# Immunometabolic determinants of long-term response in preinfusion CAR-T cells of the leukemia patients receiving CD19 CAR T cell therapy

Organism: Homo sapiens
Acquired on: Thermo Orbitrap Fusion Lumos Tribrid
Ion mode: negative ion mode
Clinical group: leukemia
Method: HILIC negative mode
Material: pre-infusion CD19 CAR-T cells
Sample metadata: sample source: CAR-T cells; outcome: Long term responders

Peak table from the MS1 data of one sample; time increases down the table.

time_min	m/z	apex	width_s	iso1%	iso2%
7.95	102.0197	9.1e4	45	-	-
7.95	87.0451	4.7e4	41	-	-
7.95	173.1185	3.4e4	87	-	-
7.95	377.0572	2.9e4	6	-	-
7.96	341.1330	1.3e5	8	-	-
7.96	416.1134	3.7e4	7	-	-
7.96	236.1055	3.6e4	34	-	-
7.96	402.0782	3.0e4	7	-	-
7.96	706.2105	2.8e4	6	-	-
7.97	202.0550	2.1e5	5	-	-
7.97	505.1152	1.9e5	9	19	-
7.97	202.0993	1.7e5	4	-	-
7.97	202.1053	1.1e5	3	-	-
7.97	341.1281	9.0e4	8	-	-
7.97	363.0910	7.0e4	9	-	-
7.97	433.1199	6.2e4	7	-	-
7.97	479.0531	5.2e4	8	-	-
7.97	430.1206	4.4e4	7	-	-
7.97	297.2435	4.2e4	60	-	-
7.97	341.1400	3.9e4	6	-	-
7.97	425.1175	3.8e4	8	-	-
7.97	85.2771	3.4e4	9	-	-
7.97	521.0890	3.2e4	7	-	-
7.98	121.0444	2.6e5	36	6	-
7.98	202.4731	1.5e5	3	-	-
7.98	201.6822	1.3e5	9	-	-
7.98	202.0486	1.2e5	4	-	-
7.98	341.0842	1.1e5	8	-	-
7.98	159.0663	7.3e4	64	-	-
7.98	459.0887	4.6e4	6	-	-
7.98	399.0677	4.4e4	8	-	-
7.98	465.0685	4.3e4	9	-	-
7.98	92.9749	3.0e4	106	-	-
7.98	85.2787	2.9e4	8	-	-
7.98	561.0022	2.9e4	8	-	-
7.99	293.1759	8.2e4	87	-	-
7.99	178.2908	7.5e4	3	-	-
7.99	76.9700	7.4e4	98	-	-
7.99	285.9996	4.9e4	23	-	-
7.99	152.0354	3.1e4	77	-	-
